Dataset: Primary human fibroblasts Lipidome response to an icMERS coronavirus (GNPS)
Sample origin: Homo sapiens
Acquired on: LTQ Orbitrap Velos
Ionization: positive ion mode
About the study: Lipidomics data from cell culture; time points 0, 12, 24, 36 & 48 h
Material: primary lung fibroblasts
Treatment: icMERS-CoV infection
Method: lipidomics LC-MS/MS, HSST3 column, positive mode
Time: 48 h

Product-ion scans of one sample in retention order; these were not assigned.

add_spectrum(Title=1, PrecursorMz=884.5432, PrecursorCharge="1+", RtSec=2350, ions=[(227.2842, 48), (623.8510, 24), (624.7315, 68), (797.7305, 84), (799.7428, 32), (824.7665, 32), (826.7772, 33), (848.8068, 24), (866.7550, 100), (867.6201, 35)])

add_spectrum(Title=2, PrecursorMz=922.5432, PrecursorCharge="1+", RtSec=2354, ions=[(662.6129, 17), (716.1617, 17), (723.6499, 18), (782.7747, 16), (837.7394, 100), (862.2010, 20), (864.4736, 25), (904.1575, 20), (904.9731, 57), (905.8055, 26)])

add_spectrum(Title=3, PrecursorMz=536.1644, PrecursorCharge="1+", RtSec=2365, ions=[(149.0445, 52), (167.0550, 14), (221.0836, 11), (223.0631, 10), (281.0506, 61), (299.0612, 100), (341.0169, 8), (344.9755, 21), (359.0279, 15), (415.0356, 47)])

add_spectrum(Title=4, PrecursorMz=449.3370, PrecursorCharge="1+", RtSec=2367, ions=[(371.2803, 9), (375.4409, 5), (389.3066, 9), (391.4788, 9), (393.2157, 4), (403.3584, 8), (413.4499, 4), (419.4933, 27), (431.4117, 100), (432.3355, 12)])

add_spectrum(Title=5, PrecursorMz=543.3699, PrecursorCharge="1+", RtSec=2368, ions=[(483.3286, 17), (485.5678, 15), (487.3276, 22), (496.4501, 13), (499.6026, 9), (507.5558, 15), (508.4308, 30), (525.3869, 100), (526.3755, 67), (535.0034, 16)])

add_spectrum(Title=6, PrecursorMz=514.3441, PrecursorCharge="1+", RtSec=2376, ions=[(402.2787, 18), (458.3511, 100), (496.4211, 4), (497.4670, 6)])

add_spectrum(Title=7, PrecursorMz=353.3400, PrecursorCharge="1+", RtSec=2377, ions=[(123.1277, 7), (167.1756, 6), (269.3336, 5), (295.3445, 7), (303.3798, 6), (311.3338, 6), (317.3082, 22), (335.3468, 100), (336.3386, 11), (353.3374, 50)])

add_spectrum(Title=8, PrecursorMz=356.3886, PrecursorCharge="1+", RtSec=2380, ions=[(296.3611, 28), (297.3526, 5), (298.3407, 6), (300.3664, 63), (314.3883, 31), (320.7301, 6), (321.3804, 11), (329.1982, 7), (338.4028, 100), (339.2927, 28)])

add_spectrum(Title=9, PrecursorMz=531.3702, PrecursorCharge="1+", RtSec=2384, ions=[(221.1793, 21), (457.3655, 13), (471.4953, 13), (473.4984, 32), (475.3156, 27), (486.4096, 15), (487.4707, 16), (512.5777, 19), (513.5515, 100), (514.2959, 19)])

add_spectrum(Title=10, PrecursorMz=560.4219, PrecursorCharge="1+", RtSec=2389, ions=[(441.5252, 11), (442.4749, 16), (473.4657, 61), (485.2566, 12), (498.5706, 14), (499.4507, 18), (502.5293, 19), (541.6233, 37), (542.5526, 100), (543.4956, 68)])

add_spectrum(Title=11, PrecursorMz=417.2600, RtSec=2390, ions=[(305.1294, 15), (361.1915, 100), (417.2541, 14)])

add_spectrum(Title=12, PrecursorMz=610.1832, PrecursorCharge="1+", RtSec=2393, ions=[(149.0445, 44), (221.0835, 54), (239.0941, 31), (281.0504, 28), (285.0089, 98), (299.0610, 46), (344.9756, 14), (355.0689, 100), (400.9838, 25), (418.9944, 17)])

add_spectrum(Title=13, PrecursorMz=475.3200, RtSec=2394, ions=[(361.1914, 10), (362.1951, 63), (363.1982, 100), (418.2576, 23), (419.2602, 84), (475.3231, 14)])

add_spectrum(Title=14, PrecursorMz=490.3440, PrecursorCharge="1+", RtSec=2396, ions=[(96.9252, 15), (99.0430, 14), (106.8595, 13), (115.0755, 13), (205.9505, 15), (234.1014, 15), (260.8791, 15), (326.8597, 18), (336.3609, 100), (362.2305, 17)])

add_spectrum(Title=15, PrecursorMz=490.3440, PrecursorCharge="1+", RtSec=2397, ions=[(402.2735, 9), (430.4204, 16), (431.2792, 12), (432.4404, 13), (444.4833, 12), (454.5268, 9), (455.3412, 15), (471.5263, 17), (472.3971, 100), (473.4583, 67)])

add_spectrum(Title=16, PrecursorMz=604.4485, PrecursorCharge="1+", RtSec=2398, ions=[(132.0451, 89), (492.5042, 10), (544.4727, 16), (545.5604, 13), (546.5688, 13), (547.5584, 11), (560.1923, 11), (569.5375, 13), (586.5949, 100), (587.5476, 54)])

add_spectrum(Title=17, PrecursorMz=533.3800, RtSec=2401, ions=[(445.5340, 5), (473.5310, 100), (474.4433, 100), (475.4519, 17), (487.5287, 4), (501.5205, 6), (514.5240, 5), (515.5281, 79), (516.4669, 20)])

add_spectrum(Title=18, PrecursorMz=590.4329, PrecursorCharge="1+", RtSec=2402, ions=[(473.5591, 5), (530.5160, 9), (546.7322, 5), (555.5568, 5), (572.5892, 51), (573.5254, 100)])

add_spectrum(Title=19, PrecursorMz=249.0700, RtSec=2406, ions=[(118.1365, 20), (132.1599, 100), (187.2232, 5), (193.2141, 5), (203.1876, 4), (231.1857, 33)])

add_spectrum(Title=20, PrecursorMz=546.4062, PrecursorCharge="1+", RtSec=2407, ions=[(472.3746, 12), (473.4180, 100), (476.3723, 7), (486.5102, 6), (489.4970, 7), (490.4027, 33), (511.3868, 11), (527.5496, 12), (528.5156, 45), (529.3968, 96)])

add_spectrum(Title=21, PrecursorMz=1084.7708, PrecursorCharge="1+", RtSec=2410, ions=[(227.1666, 39), (255.2039, 100), (1066.6854, 4), (1067.8549, 25)])

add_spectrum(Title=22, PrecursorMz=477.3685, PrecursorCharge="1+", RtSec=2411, ions=[(209.2431, 10), (365.3288, 9), (403.4169, 7), (417.3147, 15), (419.2860, 18), (420.3185, 40), (421.2926, 82), (441.4878, 16), (459.4460, 100), (460.2988, 32)])

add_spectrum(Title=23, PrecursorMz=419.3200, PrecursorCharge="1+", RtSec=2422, ions=[(85.1071, 21), (113.0764, 9), (127.1186, 87), (141.0968, 12), (261.1679, 18), (275.1078, 100), (293.2244, 100), (362.3081, 16), (363.2757, 38), (401.3796, 14)])

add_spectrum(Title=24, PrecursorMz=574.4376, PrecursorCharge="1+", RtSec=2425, ions=[(255.2623, 17), (473.4230, 64), (514.4815, 21), (515.4910, 41), (516.4862, 100), (518.6860, 25), (539.4270, 18), (555.6844, 43), (556.4957, 79), (557.3818, 47)])

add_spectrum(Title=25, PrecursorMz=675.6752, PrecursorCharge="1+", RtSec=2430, ions=[(95.0853, 6), (106.8860, 5), (184.0728, 100), (185.0760, 15), (247.0181, 5), (338.3436, 7), (509.1389, 5), (545.2766, 9), (566.0392, 5), (659.1957, 5)])

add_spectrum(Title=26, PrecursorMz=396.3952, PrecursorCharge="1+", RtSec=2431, ions=[(323.3466, 6), (336.2968, 9), (337.3618, 8), (340.2318, 8), (350.4041, 11), (354.4399, 9), (360.4180, 17), (378.4369, 100), (379.4129, 29), (380.2428, 5)])

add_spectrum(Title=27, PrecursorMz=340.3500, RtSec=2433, ions=[(304.3473, 20), (305.3304, 49), (322.3739, 42), (323.3545, 100)])

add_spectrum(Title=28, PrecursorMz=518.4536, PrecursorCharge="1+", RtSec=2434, ions=[(363.3943, 7), (406.4137, 67), (473.4121, 100), (500.5430, 4), (501.5774, 6)])

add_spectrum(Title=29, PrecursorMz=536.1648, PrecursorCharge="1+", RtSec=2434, ions=[(149.0445, 51), (167.0551, 15), (221.0837, 11), (223.0630, 10), (281.0506, 63), (299.0611, 100), (341.0169, 9), (344.9754, 22), (359.0276, 16), (415.0356, 49)])

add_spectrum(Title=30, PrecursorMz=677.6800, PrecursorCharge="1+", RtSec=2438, ions=[(338.3966, 44), (339.3975, 100), (340.3983, 48), (619.7017, 5), (621.5007, 7), (659.6667, 12), (660.6788, 6)])

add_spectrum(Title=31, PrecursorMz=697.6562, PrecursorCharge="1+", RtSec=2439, ions=[(184.1782, 19), (357.4238, 9), (523.5872, 16), (599.6921, 58), (637.6708, 41), (638.6321, 24), (639.6232, 19), (665.6731, 11), (679.5761, 100), (680.6442, 49)])

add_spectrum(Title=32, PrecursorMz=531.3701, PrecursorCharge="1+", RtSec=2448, ions=[(361.4327, 10), (419.4235, 9), (459.4522, 17), (471.2850, 17), (473.5105, 15), (475.3926, 67), (495.4825, 11), (512.5914, 13), (513.5317, 100), (514.4731, 18)])

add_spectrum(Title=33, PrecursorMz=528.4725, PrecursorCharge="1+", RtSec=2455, ions=[(441.4517, 12), (468.3128, 23), (470.3454, 35), (471.4812, 18), (472.5317, 34), (492.7711, 11), (493.5179, 21), (510.4744, 100), (511.4001, 79), (519.7689, 27)])

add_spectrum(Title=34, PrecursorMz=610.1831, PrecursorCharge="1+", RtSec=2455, ions=[(149.0445, 16), (221.0836, 25), (239.0941, 16), (281.0505, 13), (285.0089, 26), (299.0610, 21), (355.0689, 100), (400.9838, 11), (415.0355, 10), (418.9942, 7)])

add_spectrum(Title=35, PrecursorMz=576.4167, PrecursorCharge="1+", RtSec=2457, ions=[(516.4091, 10), (517.4858, 10), (518.5445, 19), (519.6183, 7), (521.4247, 16), (532.6326, 7), (541.5779, 8), (557.7134, 20), (558.5507, 100), (559.5301, 36)])

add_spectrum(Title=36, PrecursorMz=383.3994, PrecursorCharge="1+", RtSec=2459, ions=[(271.3153, 7), (324.3855, 5), (327.2760, 5), (337.4140, 4), (347.3841, 11), (351.3362, 22), (365.3804, 100), (366.4032, 19)])

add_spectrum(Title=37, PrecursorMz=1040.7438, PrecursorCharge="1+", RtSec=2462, ions=[(227.1617, 62), (255.2524, 100), (769.6661, 4), (1023.8514, 21)])

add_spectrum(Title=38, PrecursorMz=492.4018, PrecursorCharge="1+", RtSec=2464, ions=[(270.2654, 100), (271.2084, 8), (292.2747, 4), (435.3289, 9), (436.3572, 15), (474.5264, 20), (475.4094, 6)])

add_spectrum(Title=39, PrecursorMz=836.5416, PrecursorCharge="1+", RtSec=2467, ions=[(283.2446, 7), (309.3070, 8), (629.6922, 8), (651.6282, 100), (748.7191, 16), (749.7349, 27), (750.7527, 6), (760.5935, 7), (777.7550, 38), (818.7201, 22)])

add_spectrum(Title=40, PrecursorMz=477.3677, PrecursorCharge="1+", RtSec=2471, ions=[(417.4874, 11), (421.3765, 14), (431.4797, 7), (433.6708, 12), (441.5216, 15), (445.4702, 12), (458.6892, 11), (459.4868, 100), (460.3491, 39), (461.3709, 7)])

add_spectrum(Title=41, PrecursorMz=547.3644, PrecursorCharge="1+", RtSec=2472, ions=[(311.3237, 9), (459.4053, 10), (473.4815, 9), (487.4802, 23), (489.3235, 13), (507.3039, 13), (511.6147, 12), (528.6406, 18), (529.5262, 100), (530.5198, 35)])

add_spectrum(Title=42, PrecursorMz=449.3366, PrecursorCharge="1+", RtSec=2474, ions=[(123.1133, 5), (389.4499, 8), (391.3985, 8), (393.2101, 5), (403.4670, 7), (413.4760, 10), (417.4881, 7), (419.4478, 8), (431.4259, 100), (432.3253, 8)])

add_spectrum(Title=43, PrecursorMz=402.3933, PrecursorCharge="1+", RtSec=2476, ions=[(99.1271, 12), (111.1344, 7), (115.0840, 100), (169.2157, 7), (283.3474, 14), (347.2634, 10), (367.2833, 10), (374.4194, 8), (384.3079, 44), (385.2613, 30)])

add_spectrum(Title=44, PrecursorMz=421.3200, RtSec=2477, ions=[(127.1330, 32), (128.1146, 26), (276.2180, 41), (277.2800, 43), (294.3516, 10), (295.2325, 24), (361.4419, 11), (363.4105, 10), (385.3426, 12), (403.3921, 100)])

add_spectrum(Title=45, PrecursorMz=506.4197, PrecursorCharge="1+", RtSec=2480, ions=[(268.3239, 6), (408.2998, 18), (409.4741, 6), (418.4973, 6), (432.3893, 7), (446.4062, 11), (448.5364, 16), (471.3970, 8), (488.4691, 100), (489.5212, 32)])

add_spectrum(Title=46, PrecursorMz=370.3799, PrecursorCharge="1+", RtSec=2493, ions=[(281.1608, 5), (310.3359, 6), (311.1238, 5), (314.3181, 12), (328.2473, 14), (334.3477, 9), (338.3556, 6), (352.3727, 100), (353.2959, 42), (360.7821, 5)])

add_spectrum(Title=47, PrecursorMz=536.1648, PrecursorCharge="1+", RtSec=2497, ions=[(149.0445, 53), (167.0550, 14), (221.0837, 11), (223.0631, 10), (281.0505, 61), (299.0611, 100), (341.0171, 8), (344.9753, 21), (359.0277, 16), (415.0356, 46)])

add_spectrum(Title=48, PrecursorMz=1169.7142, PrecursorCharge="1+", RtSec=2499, ions=[(293.2448, 39), (894.8444, 43), (913.7584, 44), (1078.0134, 63), (1108.1477, 37), (1127.3752, 40), (1129.1228, 49), (1133.9093, 52), (1152.0105, 100), (1153.1681, 57)])

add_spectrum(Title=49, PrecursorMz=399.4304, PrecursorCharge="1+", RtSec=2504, ions=[(129.0396, 18), (199.0699, 12), (231.2205, 30), (255.1573, 100), (273.2104, 33), (299.1632, 99), (311.3289, 5), (324.3340, 7), (381.3656, 83), (382.3317, 7)])

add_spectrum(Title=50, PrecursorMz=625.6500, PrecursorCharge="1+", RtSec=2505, ions=[(312.3285, 52), (313.3603, 100), (314.3451, 50), (607.5625, 8)])

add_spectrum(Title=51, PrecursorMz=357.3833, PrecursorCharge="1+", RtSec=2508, ions=[(115.0597, 12), (227.2551, 7), (245.1974, 47), (297.2741, 7), (301.3091, 19), (312.3278, 100), (321.3289, 7), (338.6771, 13), (339.3259, 77), (340.2632, 19)])

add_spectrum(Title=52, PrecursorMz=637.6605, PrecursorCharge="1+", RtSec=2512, ions=[(163.0749, 38), (184.0725, 6), (363.1722, 10), (393.0861, 15), (469.1161, 5), (525.1799, 37), (581.2400, 100)])

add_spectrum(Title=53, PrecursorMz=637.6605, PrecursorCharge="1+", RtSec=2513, ions=[(312.3569, 22), (326.3922, 100), (581.3594, 33), (619.6177, 5)])

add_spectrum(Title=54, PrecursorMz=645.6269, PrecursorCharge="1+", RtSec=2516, ions=[(334.3156, 100), (533.5578, 7), (598.5766, 4), (627.6244, 17), (628.7495, 7)])

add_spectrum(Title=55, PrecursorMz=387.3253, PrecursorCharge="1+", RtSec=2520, ions=[(173.1214, 8), (201.0790, 100), (219.1024, 8), (369.3376, 33)])

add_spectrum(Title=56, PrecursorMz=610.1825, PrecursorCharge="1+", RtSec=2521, ions=[(149.0445, 18), (221.0836, 25), (239.0942, 16), (281.0505, 12), (285.0089, 29), (299.0610, 22), (355.0689, 100), (400.9837, 11), (415.0357, 10), (418.9946, 8)])

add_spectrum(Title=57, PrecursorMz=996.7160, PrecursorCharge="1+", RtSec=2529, ions=[(227.1420, 64), (255.1866, 100), (622.2795, 36), (640.2521, 5), (911.7380, 4), (978.7130, 6), (979.8037, 23)])

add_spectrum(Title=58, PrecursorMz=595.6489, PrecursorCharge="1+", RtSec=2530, ions=[(106.8892, 6), (108.0440, 7), (184.0715, 6), (231.0666, 6), (312.3220, 6), (483.1906, 26), (483.2653, 16), (502.0976, 9), (539.2534, 100), (540.2625, 7)])

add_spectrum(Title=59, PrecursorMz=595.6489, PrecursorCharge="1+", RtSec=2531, ions=[(497.3931, 8), (535.4951, 29), (536.6296, 7), (537.4993, 11), (539.3934, 100), (540.4117, 30), (559.5967, 7), (560.5042, 7), (577.5463, 53), (578.4657, 27)])

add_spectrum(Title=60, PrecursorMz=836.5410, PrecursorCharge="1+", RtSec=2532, ions=[(227.2431, 8), (357.2507, 7), (629.6527, 10), (651.7637, 100), (748.7162, 14), (749.7354, 39), (773.6368, 10), (777.7531, 38), (818.7526, 35), (819.7262, 9)])

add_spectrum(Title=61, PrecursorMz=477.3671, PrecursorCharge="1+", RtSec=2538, ions=[(268.2509, 13), (403.3117, 10), (417.4149, 12), (419.5091, 8), (420.4556, 6), (435.5133, 6), (441.4171, 12), (458.8248, 15), (459.5002, 100), (460.3601, 30)])

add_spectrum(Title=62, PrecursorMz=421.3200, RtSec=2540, ions=[(127.0920, 29), (128.0945, 18), (275.0816, 19), (276.2159, 59), (277.2361, 47), (294.2563, 18), (295.2336, 23), (309.3530, 9), (403.4012, 100), (404.4671, 21)])

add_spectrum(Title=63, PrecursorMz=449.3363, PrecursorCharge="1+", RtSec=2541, ions=[(165.1196, 24), (183.1244, 10), (347.3341, 5), (389.4236, 4), (391.3870, 7), (393.3523, 9), (413.4717, 9), (431.4864, 100), (432.4837, 9), (433.2749, 6)])

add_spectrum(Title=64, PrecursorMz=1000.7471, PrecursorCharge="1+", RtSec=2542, ions=[(227.1996, 94), (255.2310, 100)])

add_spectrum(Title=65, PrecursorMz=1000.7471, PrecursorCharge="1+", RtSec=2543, ions=[(227.1636, 60), (255.1884, 100), (299.3101, 6), (359.3651, 6), (387.4570, 6), (983.8947, 14)])

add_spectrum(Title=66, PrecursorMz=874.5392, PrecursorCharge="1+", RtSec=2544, ions=[(689.8448, 100), (728.9143, 8), (787.7457, 24), (789.5183, 7), (814.8644, 8), (815.6501, 7), (816.7010, 13), (839.5437, 10), (856.6667, 24), (857.6760, 22)])

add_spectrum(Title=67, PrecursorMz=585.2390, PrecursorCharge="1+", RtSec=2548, ions=[(211.1536, 15), (340.0746, 11), (566.9644, 8), (568.1744, 100)])

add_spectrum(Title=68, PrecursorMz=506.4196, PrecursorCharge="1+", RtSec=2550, ions=[(300.3354, 8), (446.4389, 7), (448.2805, 10), (459.5294, 15), (470.6505, 9), (471.3977, 5), (474.4589, 8), (488.4615, 100), (489.3595, 12)])

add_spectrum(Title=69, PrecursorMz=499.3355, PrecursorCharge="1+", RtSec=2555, ions=[(387.2072, 13), (443.2694, 100), (499.3321, 16)])

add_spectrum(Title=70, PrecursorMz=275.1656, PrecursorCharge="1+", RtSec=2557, ions=[(149.1081, 17), (163.1773, 11), (177.2253, 10), (191.2187, 12), (205.2235, 20), (211.9203, 10), (215.2496, 26), (233.1550, 18), (257.2007, 100), (258.2546, 50)])

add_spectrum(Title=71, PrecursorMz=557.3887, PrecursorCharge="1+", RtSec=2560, ions=[(445.5031, 7), (475.2830, 8), (497.4589, 14), (499.4047, 18), (501.4282, 76), (511.4029, 11), (513.4614, 8), (539.3454, 100), (540.5084, 46), (549.0338, 10)])

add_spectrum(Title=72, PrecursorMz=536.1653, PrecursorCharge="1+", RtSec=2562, ions=[(149.0443, 51), (167.0548, 16), (221.0834, 11), (223.0628, 11), (281.0503, 61), (299.0609, 100), (341.0167, 9), (344.9751, 22), (359.0274, 15), (415.0352, 47)])

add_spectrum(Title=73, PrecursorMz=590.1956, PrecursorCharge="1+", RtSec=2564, ions=[(527.2155, 6), (529.4692, 10), (530.4750, 12), (531.5515, 12), (532.6340, 10), (544.6536, 5), (545.5393, 6), (571.7223, 48), (572.5685, 53), (573.4632, 100)])

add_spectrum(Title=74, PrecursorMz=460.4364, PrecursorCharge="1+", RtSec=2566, ions=[(113.0028, 17), (131.0237, 100), (177.1826, 7), (334.3323, 6), (383.3415, 6), (402.3765, 9), (404.3760, 25), (414.9997, 6), (442.4033, 48), (443.3323, 34)])

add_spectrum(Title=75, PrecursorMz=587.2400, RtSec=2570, ions=[(211.1730, 12), (342.1268, 6), (568.6802, 9), (570.1310, 100)])

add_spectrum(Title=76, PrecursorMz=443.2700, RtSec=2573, ions=[(316.1591, 3), (331.1450, 15), (387.2071, 69), (443.2689, 100)])

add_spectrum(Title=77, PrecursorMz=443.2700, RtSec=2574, ions=[(358.3684, 5), (387.2723, 100), (388.3219, 5), (425.4677, 15), (426.4364, 7)])

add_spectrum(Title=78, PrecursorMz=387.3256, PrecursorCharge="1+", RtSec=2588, ions=[(173.1941, 10), (201.1196, 100), (217.2132, 6), (219.2164, 13), (243.2662, 19), (313.3148, 4), (331.1803, 44), (352.3771, 36), (369.2772, 31), (370.3519, 68)])

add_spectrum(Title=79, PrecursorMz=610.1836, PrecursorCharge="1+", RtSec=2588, ions=[(149.0444, 16), (221.0835, 25), (239.0940, 16), (281.0503, 12), (285.0088, 28), (299.0609, 21), (355.0687, 100), (400.9836, 10), (415.0352, 10), (418.9940, 7)])

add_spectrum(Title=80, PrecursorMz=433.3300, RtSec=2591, ions=[(127.1165, 15), (275.1703, 21), (289.2317, 16), (293.2090, 39), (307.2181, 23), (318.9940, 11), (320.9963, 100), (322.9467, 57), (415.4434, 45), (416.4112, 16)])

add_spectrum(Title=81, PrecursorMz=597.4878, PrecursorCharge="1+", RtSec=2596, ions=[(269.2944, 5), (311.3152, 100), (313.3178, 92), (537.4407, 7), (539.5261, 7), (541.4598, 8), (579.5029, 21), (580.6049, 6)])

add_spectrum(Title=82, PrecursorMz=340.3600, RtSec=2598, ions=[(267.3032, 9), (284.3358, 100), (285.0311, 6), (296.3348, 46), (297.3280, 6), (322.3187, 47), (323.3854, 52)])

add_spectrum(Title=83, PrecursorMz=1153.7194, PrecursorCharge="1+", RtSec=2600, ions=[(521.8650, 46), (577.1210, 48), (820.1248, 51), (846.1270, 91), (846.9111, 81), (866.7330, 44), (902.6493, 100), (950.8853, 64), (1041.7657, 45), (1136.0527, 81)])

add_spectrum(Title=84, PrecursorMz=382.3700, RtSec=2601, ions=[(310.3661, 6), (323.3951, 65), (324.4017, 32), (352.3865, 5), (355.3897, 7), (364.3834, 100), (365.3784, 31)])

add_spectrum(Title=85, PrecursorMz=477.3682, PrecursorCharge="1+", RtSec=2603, ions=[(403.4010, 7), (417.4356, 12), (419.3442, 6), (441.5015, 13), (445.4022, 5), (458.5425, 11), (459.4730, 100), (460.3644, 34), (468.9737, 4)])

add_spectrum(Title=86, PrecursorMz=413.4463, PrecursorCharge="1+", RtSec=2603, ions=[(95.0855, 4), (109.1011, 5), (111.0440, 10), (123.1164, 6), (129.0542, 8), (171.0046, 10), (189.0152, 22), (301.1402, 100), (302.1432, 5), (395.3342, 5)])

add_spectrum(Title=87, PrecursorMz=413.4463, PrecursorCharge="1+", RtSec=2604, ions=[(255.1621, 21), (267.2800, 10), (269.2553, 18), (273.2447, 12), (301.1810, 23), (353.4225, 9), (357.3034, 18), (366.3911, 14), (395.3585, 100), (396.4018, 23)])

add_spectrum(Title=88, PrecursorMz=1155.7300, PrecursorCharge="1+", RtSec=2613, ions=[(487.4457, 85), (685.8105, 76), (746.7797, 100), (762.6896, 83), (826.5123, 62), (1047.6411, 69), (1104.4312, 69), (1119.7400, 59), (1124.6788, 77), (1138.1370, 97)])

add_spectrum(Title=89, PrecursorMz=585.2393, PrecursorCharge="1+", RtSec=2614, ions=[(211.2185, 13), (340.0268, 12), (552.5624, 9), (553.5779, 8), (566.6203, 9), (568.0577, 100)])

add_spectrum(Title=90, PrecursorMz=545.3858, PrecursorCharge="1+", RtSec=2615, ions=[(471.4226, 11), (482.5267, 7), (483.4105, 7), (487.4897, 12), (489.2306, 43), (500.4944, 14), (513.3773, 10), (526.5718, 12), (527.5077, 100), (528.4452, 13)])

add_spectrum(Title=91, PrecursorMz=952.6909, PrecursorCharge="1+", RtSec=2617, ions=[(227.1314, 61), (255.1916, 100), (935.1129, 6), (935.8018, 20)])

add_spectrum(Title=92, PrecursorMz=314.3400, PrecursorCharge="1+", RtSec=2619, ions=[(296.3641, 100), (297.1498, 7)])

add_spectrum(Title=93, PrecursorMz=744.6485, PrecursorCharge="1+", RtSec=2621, ions=[(406.4442, 23), (460.4151, 39), (504.6944, 15), (603.7584, 58), (684.5759, 25), (685.6216, 71), (686.6729, 19), (709.6578, 20), (726.6808, 83), (727.6862, 100)])

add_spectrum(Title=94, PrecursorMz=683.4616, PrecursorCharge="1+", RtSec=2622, ions=[(264.2766, 72), (265.2767, 18), (502.5786, 100), (503.6103, 51), (520.6042, 25), (521.5936, 17), (552.7342, 5), (624.5525, 65), (665.7912, 13), (666.4379, 23)])

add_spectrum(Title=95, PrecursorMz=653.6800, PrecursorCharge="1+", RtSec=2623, ions=[(255.2486, 7), (326.3570, 53), (327.3413, 100), (328.3811, 53), (595.5969, 5), (621.6488, 5), (635.6259, 10), (636.5239, 8)])

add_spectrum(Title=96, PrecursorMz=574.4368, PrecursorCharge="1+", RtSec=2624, ions=[(255.2661, 15), (319.3770, 16), (337.3213, 29), (461.5030, 26), (487.4511, 60), (518.5363, 16), (539.1364, 40), (555.7076, 44), (556.5604, 100), (557.5448, 59)])

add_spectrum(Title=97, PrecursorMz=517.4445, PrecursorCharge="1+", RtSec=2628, ions=[(363.3626, 17), (405.3524, 100), (445.4389, 5), (502.4818, 12)])

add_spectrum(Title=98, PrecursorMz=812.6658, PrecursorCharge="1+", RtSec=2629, ions=[(109.1008, 7), (110.0210, 9), (120.9658, 40), (184.0727, 80), (185.0761, 5), (207.9973, 100), (605.5460, 17), (627.5343, 5)])

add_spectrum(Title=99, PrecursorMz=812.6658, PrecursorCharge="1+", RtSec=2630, ions=[(207.9504, 9), (326.3704, 42), (431.3549, 12), (487.3642, 100), (605.7314, 8), (627.6185, 25), (714.7335, 5), (725.6599, 9), (795.6432, 4)])

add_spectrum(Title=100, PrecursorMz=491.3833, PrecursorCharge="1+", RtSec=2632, ions=[(252.3087, 5), (403.3206, 5), (431.4774, 24), (433.4736, 25), (435.1577, 21), (445.5447, 7), (472.8519, 7), (473.5370, 100), (474.5153, 12), (483.1990, 5)])

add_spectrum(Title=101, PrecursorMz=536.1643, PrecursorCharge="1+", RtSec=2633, ions=[(149.0445, 52), (167.0550, 15), (221.0836, 11), (223.0629, 10), (281.0505, 60), (299.0611, 100), (341.0169, 9), (344.9754, 21), (359.0276, 17), (415.0355, 47)])

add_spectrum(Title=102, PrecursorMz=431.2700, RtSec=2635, ions=[(125.0466, 4), (289.1704, 4), (314.3789, 19), (319.0259, 11), (320.9777, 21), (343.0832, 5), (375.2606, 100), (413.4050, 8)])

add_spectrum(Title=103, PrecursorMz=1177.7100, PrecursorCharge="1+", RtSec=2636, ions=[(884.6052, 14), (885.6080, 42), (886.6104, 100), (1133.7155, 11), (1177.7054, 10)])

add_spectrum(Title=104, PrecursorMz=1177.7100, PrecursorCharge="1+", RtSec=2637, ions=[(884.7524, 14), (885.7855, 44), (886.7374, 100), (887.5122, 4), (1159.8717, 6)])

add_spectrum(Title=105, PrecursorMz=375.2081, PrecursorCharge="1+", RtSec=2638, ions=[(319.1954, 100), (357.3881, 13)])

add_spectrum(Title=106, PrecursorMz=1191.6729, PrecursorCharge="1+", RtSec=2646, ions=[(170.9960, 5), (261.0273, 100), (279.0381, 31), (321.0479, 14), (380.2451, 14), (542.2978, 60), (884.6032, 75), (900.5781, 96), (1147.6890, 14), (1191.6724, 17)])

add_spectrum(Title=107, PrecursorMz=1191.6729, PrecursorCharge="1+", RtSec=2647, ions=[(542.3817, 14), (884.7814, 36), (900.7292, 100), (1173.8544, 12)])

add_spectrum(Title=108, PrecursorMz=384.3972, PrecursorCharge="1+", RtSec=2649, ions=[(310.3097, 62), (323.3300, 47), (366.3719, 100)])

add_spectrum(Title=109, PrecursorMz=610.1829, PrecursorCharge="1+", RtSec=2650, ions=[(149.0445, 15), (221.0836, 25), (239.0942, 16), (281.0504, 12), (285.0089, 27), (299.0610, 21), (355.0689, 100), (400.9837, 11), (415.0355, 10), (418.9943, 8)])

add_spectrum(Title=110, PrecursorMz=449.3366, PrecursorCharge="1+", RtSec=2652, ions=[(151.1806, 5), (270.3039, 5), (389.2126, 7), (391.3878, 10), (393.4232, 10), (417.5073, 9), (431.4593, 100), (432.5066, 5), (433.2238, 5)])

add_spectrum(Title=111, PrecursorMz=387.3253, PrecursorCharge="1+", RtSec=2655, ions=[(173.1813, 9), (201.1444, 100), (217.1248, 25), (219.2293, 17), (243.2719, 16), (255.1262, 8), (313.2586, 6), (331.2899, 17), (369.3973, 42), (370.3483, 6)])

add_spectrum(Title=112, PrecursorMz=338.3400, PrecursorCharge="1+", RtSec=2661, ions=[(184.1981, 4), (226.2889, 6), (240.2081, 4), (268.3021, 7), (282.3381, 6), (303.3204, 52), (320.3256, 14), (321.3427, 100)])

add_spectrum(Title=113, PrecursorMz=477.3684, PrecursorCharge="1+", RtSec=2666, ions=[(365.2919, 6), (403.2752, 8), (419.4724, 10), (421.3917, 10), (431.5210, 7), (433.4720, 8), (441.4688, 9), (458.6992, 8), (459.4689, 100), (460.3552, 37)])

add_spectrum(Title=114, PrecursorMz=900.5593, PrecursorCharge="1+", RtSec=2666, ions=[(184.0728, 100), (198.1998, 11), (364.2562, 13), (427.3208, 11), (640.4922, 14), (675.7729, 11), (754.9951, 12), (815.4752, 15), (842.4534, 26), (884.6221, 13)])

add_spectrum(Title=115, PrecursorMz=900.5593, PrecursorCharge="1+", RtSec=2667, ions=[(287.0966, 32), (637.6411, 10), (645.4177, 11), (715.8578, 11), (809.6315, 16), (813.7367, 22), (815.7374, 11), (841.6967, 16), (842.6537, 100), (882.8042, 37)])

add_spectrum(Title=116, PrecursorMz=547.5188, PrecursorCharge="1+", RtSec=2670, ions=[(210.1430, 100), (227.1474, 33), (341.4035, 8), (512.6183, 6), (529.5084, 20), (530.5533, 96)])

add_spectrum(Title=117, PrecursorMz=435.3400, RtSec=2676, ions=[(127.1098, 14), (141.0804, 16), (276.1674, 15), (277.2189, 18), (291.1850, 21), (294.1970, 13), (320.9701, 15), (322.9618, 46), (377.4154, 52), (417.3831, 100)])

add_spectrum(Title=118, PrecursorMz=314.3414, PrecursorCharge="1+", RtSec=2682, ions=[(296.3982, 100)])
